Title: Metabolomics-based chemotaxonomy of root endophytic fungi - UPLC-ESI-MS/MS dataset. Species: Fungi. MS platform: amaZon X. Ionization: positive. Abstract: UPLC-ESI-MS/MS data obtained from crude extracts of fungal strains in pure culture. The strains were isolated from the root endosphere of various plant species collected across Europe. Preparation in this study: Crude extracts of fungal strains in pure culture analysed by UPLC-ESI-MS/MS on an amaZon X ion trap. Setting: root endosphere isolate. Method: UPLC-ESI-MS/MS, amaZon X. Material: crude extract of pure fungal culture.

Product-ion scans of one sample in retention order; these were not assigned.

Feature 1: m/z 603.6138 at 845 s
483.3406  100; 484.3392  34; 523.3241  14; 524.2667  8.

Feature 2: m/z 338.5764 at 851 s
121.1137  8; 123.1466  7; 135.1115  12; 149.1061  7; 163.1587  7; 177.1528  8; 191.1602  7; 212.1685  7; 219.2280  7; 233.2097  4; 240.2130  6; 254.1860  5; 268.2568  5; 303.2971  77; 304.3167  21; 321.2863  100; 322.2483  14.

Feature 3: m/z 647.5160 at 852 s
441.2550  9; 442.2783  4; 527.3469  100; 528.3334  37; 529.3489  5; 567.2834  11; 568.2495  5; 591.3625  6; 645.5121  12.

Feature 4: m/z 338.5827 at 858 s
109.0804  4; 123.1410  5; 135.1577  14; 137.1450  5; 149.1718  9; 163.1953  9; 177.1167  5; 181.1768  5; 191.2019  7; 205.2595  4; 212.1177  5; 219.1419  5; 233.2591  5; 240.2843  7; 254.2107  4; 268.1456  5; 282.2858  5; 303.2947  100; 304.3175  26; 321.3172  98; 322.2682  16.

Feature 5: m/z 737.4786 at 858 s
257.0093  6; 313.1061  9; 326.0508  18; 340.1145  7; 341.0738  100; 342.0779  20; 343.0883  5; 377.3179  9; 735.3402  9.

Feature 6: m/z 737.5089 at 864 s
256.9899  4; 313.1016  12; 326.0362  17; 341.0716  100; 342.0794  23; 343.0620  5; 377.2859  9; 735.3051  24.

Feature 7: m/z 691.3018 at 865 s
571.3876  100; 572.3732  37; 573.3281  9; 611.3051  5; 689.3685  5; 691.3090  38.

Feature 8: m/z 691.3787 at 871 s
571.3994  100; 572.3082  31; 573.3394  9; 689.4940  77.

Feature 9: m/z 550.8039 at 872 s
227.2505  4; 298.3578  100; 299.3582  23; 311.2395  5; 313.2831  8; 343.1822  4; 377.2640  20; 378.3249  4; 393.1243  7; 504.3290  5; 505.2688  9; 506.2928  6; 531.2866  6; 532.2360  6; 534.3914  5; 534.9969  4.

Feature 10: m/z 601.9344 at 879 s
245.2153  66; 265.2448  8; 269.2062  5; 282.1395  8; 304.1889  5; 321.1190  11; 330.3070  7; 340.2017  8; 346.2529  100; 347.1964  19; 358.3009  29; 371.2403  6; 378.2692  7; 415.2693  8; 417.1462  7; 419.2208  12; 421.1596  9; 433.1469  9; 474.2909  5; 483.2452  5; 487.3329  7; 488.2807  8; 488.4279  7; 491.3879  6; 508.4004  9; 515.2406  5; 533.2390  7; 545.4305  6; 566.4240  6; 579.4598  5; 582.3911  22; 582.8502  7; 583.2594  11; 584.3737  40; 584.6603  5; 585.4454  19.

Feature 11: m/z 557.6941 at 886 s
249.1662  14; 265.0775  25; 272.9413  23; 279.0771  24; 291.1791  18; 301.1470  15; 318.2822  14; 364.8970  15; 371.1225  84; 372.2422  73; 415.2596  16; 431.2174  100; 432.2149  35; 434.3569  15; 447.1517  19; 447.4875  20; 455.9775  14; 457.2672  46; 471.1531  27; 489.6551  16; 499.3064  16; 501.2682  15; 502.6569  15; 511.3225  17; 512.4537  26; 513.3187  45; 514.3924  13; 530.2722  15; 538.3475  48; 539.1682  40; 539.4098  21; 539.6536  17; 540.2520  36; 541.2871  59; 547.0615  20; 555.5846  17.

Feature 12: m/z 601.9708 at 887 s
217.1469  19; 245.2340  38; 265.2505  31; 269.1934  11; 317.1351  13; 321.2833  18; 326.3988  12; 328.2264  15; 340.2476  19; 346.2652  100; 347.1744  27; 355.1754  11; 357.1679  15; 358.2284  22; 393.2424  11; 415.1928  15; 430.3030  12; 457.2368  13; 471.4217  11; 475.1700  14; 487.2060  21; 487.8346  13; 489.3093  34; 490.3013  41; 491.4680  14; 527.3669  16; 541.3616  17; 546.5482  12; 557.3509  24; 561.3168  11; 565.2824  11; 582.4767  42; 583.1414  11; 583.3926  33; 584.5450  50; 585.3409  13.

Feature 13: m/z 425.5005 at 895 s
125.1400  12; 184.1817  37; 186.0760  10; 195.0462  9; 198.0871  10; 212.2093  9; 213.1340  13; 216.0532  10; 226.2472  26; 239.1225  23; 244.1824  100; 253.1707  19; 284.3109  22; 297.0988  9; 298.1336  27; 299.1789  10; 312.2122  9; 341.9917  12; 342.2579  9; 344.1156  9; 356.1004  10; 361.3091  9; 365.1240  31; 366.1028  11; 378.9605  10; 379.2040  13; 381.3399  11; 383.7056  10; 388.2720  10; 396.0529  12; 404.0197  15; 406.3587  15; 406.8869  28; 407.2832  91; 408.1736  36; 409.3578  12.

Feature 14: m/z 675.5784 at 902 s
285.1057  15; 286.0540  4; 389.1462  87; 390.1377  23; 391.2033  5; 419.1693  67; 420.1734  18; 541.3443  100; 542.3082  32; 645.2914  18; 654.2657  6; 655.3838  13; 657.3801  26; 658.3431  13; 669.4233  10; 670.4545  4; 671.4630  15; 672.2914  6; 672.7448  8; 673.0201  6; 673.4131  10.

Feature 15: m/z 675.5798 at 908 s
336.1331  9; 389.1986  20; 419.1285  28; 420.1965  5; 523.2640  4; 541.2866  22; 542.2888  7; 645.3269  6; 657.2292  6; 658.3698  5; 673.0584  100; 673.4086  70; 673.6965  16.

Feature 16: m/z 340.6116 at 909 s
100.0774  10; 102.1310  100; 110.9301  14; 113.9912  12; 121.1117  10; 130.1533  7; 140.0530  8; 155.1060  25; 159.0991  11; 170.1469  12; 172.1532  10; 173.2100  13; 177.1407  14; 185.0065  7; 186.2147  48; 191.0860  9; 199.0531  7; 200.2323  47; 214.2023  41; 221.2404  10; 226.8694  10; 228.1658  54; 242.2865  36; 242.8976  12; 246.1157  11; 256.2427  22; 264.2302  12; 270.2619  75; 277.9562  10; 284.1359  16; 285.2776  24; 286.0526  7; 298.3011  19; 312.0630  31; 313.8695  7; 322.1925  28.

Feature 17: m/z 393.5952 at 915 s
199.1180  9; 211.1714  7; 213.1421  4; 251.1887  7; 253.2037  5; 267.1639  19; 268.1301  100; 269.1512  35; 270.2101  5; 335.2521  14; 336.2429  4; 375.2430  4.

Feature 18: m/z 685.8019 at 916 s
255.1120  5; 269.2048  4; 272.9908  40; 332.2404  26; 344.0229  19; 363.1470  64; 375.3041  42; 389.2087  15; 429.3656  18; 452.2983  8; 453.2093  40; 459.1373  86; 499.2411  39; 517.2392  14; 552.1478  32; 615.3344  60; 619.0844  29; 623.2191  35; 627.2094  19; 640.0533  38; 642.0831  12; 653.3335  11; 658.7101  100; 664.8356  52; 665.4929  13; 666.3976  17; 668.5519  13; 679.2407  36; 680.2420  41; 680.5585  51; 683.3912  33; 683.7137  39; 684.2407  67.

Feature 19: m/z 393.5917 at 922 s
199.1141  7; 211.0936  6; 251.1937  5; 267.1512  15; 268.1577  100; 269.1654  34; 270.2111  7; 291.1601  5; 309.2128  7; 335.2383  14; 336.2659  5; 375.2432  6.

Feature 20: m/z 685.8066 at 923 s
266.1154  46; 345.0112  6; 393.3733  100; 393.6909  40; 395.2697  17; 467.2975  14; 528.1802  64; 577.2104  89; 628.1779  50; 640.2719  43; 664.4592  72; 668.3950  19.

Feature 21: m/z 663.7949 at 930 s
495.2743  11; 496.2414  6; 551.2926  62; 552.2499  26; 607.3008  100; 608.3043  35; 609.3199  5.

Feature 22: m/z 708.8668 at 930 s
607.3242  26; 608.3583  12; 663.3923  100; 664.3472  49; 665.3909  6; 706.7435  7.

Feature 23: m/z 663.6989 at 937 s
495.2495  13; 496.2855  6; 551.2906  58; 552.3197  22; 607.3403  100; 608.3218  33; 609.2711  5.

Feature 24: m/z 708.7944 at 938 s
607.3417  26; 608.3422  10; 663.4171  100; 664.3565  46; 706.7885  4; 707.1073  4.

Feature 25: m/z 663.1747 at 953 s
495.2128  9; 496.2578  6; 551.3021  56; 552.2926  21; 607.2944  100; 608.3312  33; 643.3652  4.

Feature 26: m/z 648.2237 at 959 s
233.0029  85; 291.0418  37; 293.8657  59; 303.0531  40; 321.1713  28; 342.2718  27; 351.8347  40; 371.2465  30; 389.2488  48; 389.3905  28; 405.2405  27; 479.2939  37; 495.1790  31; 496.2116  34; 505.3899  35; 506.3172  30; 509.2407  30; 524.2552  44; 553.7828  31; 563.3688  35; 574.3031  32; 580.7407  28; 616.4427  29; 628.4598  32; 640.4841  100; 640.7739  58; 641.3705  28.

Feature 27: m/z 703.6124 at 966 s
266.9590  12; 302.0262  25; 343.2405  15; 373.2584  17; 389.2039  65; 390.1512  20; 419.1591  66; 447.2958  17; 503.4012  12; 540.3090  18; 569.4331  100; 570.3116  47; 590.2897  19; 609.6897  12; 619.3196  19; 632.4282  14; 646.2934  16; 658.4172  19; 659.2689  13; 668.3036  14; 677.3546  15; 680.0873  15; 685.3134  21; 685.4975  19; 686.4310  31; 686.7579  29; 695.3656  15; 701.4589  66; 701.7300  41; 702.0490  15.

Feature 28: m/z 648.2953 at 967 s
233.1519  37; 345.0074  23; 386.1991  27; 389.1627  54; 391.2698  37; 394.0538  35; 399.3598  35; 419.2002  26; 430.1154  24; 440.9623  36; 441.2258  87; 442.2659  38; 447.2881  50; 466.2861  40; 481.2491  35; 503.1481  26; 508.3364  51; 517.3362  37; 532.2405  24; 547.3044  28; 562.3969  31; 578.2648  29; 579.2729  29; 583.3263  28; 589.3733  24; 591.3064  65; 600.3380  25; 602.4090  32; 609.3256  24; 621.4037  38; 629.4557  30; 631.4614  23; 634.1041  25; 640.2619  27; 640.5272  100; 640.9346  33.

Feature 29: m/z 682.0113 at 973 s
331.3866  56; 344.1625  66; 363.1157  58; 384.8971  46; 426.4597  51; 438.2255  58; 447.1891  48; 461.2093  64; 466.8030  60; 489.2318  66; 512.3838  50; 545.2549  85; 561.2652  84; 563.2556  46; 583.3658  51; 604.4209  47; 613.2625  90; 631.9294  51; 663.4591  75; 668.3036  55; 668.5567  100; 674.6558  74; 679.4662  57.

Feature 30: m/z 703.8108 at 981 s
263.0623  12; 419.1540  58; 420.1923  13; 435.3527  6; 569.3179  100; 570.2733  27; 571.2896  5; 697.0791  6; 701.8135  9.

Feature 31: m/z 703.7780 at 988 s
263.1130  6; 419.1672  37; 420.1440  4; 569.3558  51; 570.3396  22; 649.2581  4; 687.1981  5; 700.8347  6; 701.4443  100; 701.7757  46; 702.0571  30.

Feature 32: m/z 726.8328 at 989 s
543.3091  4; 561.3137  8; 562.2775  5; 663.3862  7; 680.9669  9; 681.4268  100; 682.3693  45.

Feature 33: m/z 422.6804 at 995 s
134.1412  21; 148.1490  14; 296.2292  6; 322.2473  9; 336.2563  100; 337.2424  41; 338.2636  5; 350.2722  12; 351.2780  7.

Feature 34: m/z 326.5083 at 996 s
186.2287  100.

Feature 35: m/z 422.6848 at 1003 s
134.1226  9; 148.1299  11; 322.2498  8; 336.2596  100; 337.2504  33; 338.2403  5; 350.2908  13; 351.2805  9.

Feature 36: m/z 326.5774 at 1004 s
184.2015  6; 186.2294  100; 187.2101  13.

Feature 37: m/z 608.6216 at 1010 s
211.0518  8; 258.0528  9; 275.8343  7; 284.9667  7; 295.1157  11; 322.1469  6; 354.9895  42; 355.1378  28; 365.1472  8; 384.3656  10; 387.2736  7; 411.3965  8; 424.0533  10; 446.3968  7; 477.2715  6; 495.1498  14; 495.4926  15; 505.4649  16; 506.2412  5; 509.0530  14; 525.2715  6; 539.1477  7; 541.1160  9; 541.9595  5; 542.2156  7; 551.3656  10; 554.2092  12; 564.9916  10; 567.2179  11; 576.4282  8; 578.1464  8; 579.8347  11; 588.5004  5; 589.2971  14; 605.3755  32; 606.5184  100.

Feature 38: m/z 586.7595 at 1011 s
474.3167  53; 475.3286  19; 530.3298  100; 531.3250  33; 532.3033  5.

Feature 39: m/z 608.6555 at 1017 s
227.1785  11; 275.1090  10; 284.8569  17; 289.3031  38; 322.9904  10; 324.8718  10; 343.0043  25; 354.9846  100; 375.3111  24; 419.6516  24; 463.4366  10; 482.1049  10; 483.2794  10; 504.3589  13; 519.5474  12; 539.0911  10; 540.3075  13; 542.0464  17; 544.0853  13; 545.5510  10; 551.2361  18; 553.3539  9; 558.1801  13; 562.7512  13; 563.4164  20; 563.6581  15; 564.1202  13; 571.3616  15; 576.4592  12; 577.3033  16; 585.8035  18; 586.0621  10; 587.3049  10; 590.1161  10; 590.6066  35; 596.9592  14.

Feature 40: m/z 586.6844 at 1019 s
474.3147  53; 475.3533  23; 476.3443  5; 530.3325  100; 531.3247  35; 532.2327  5.
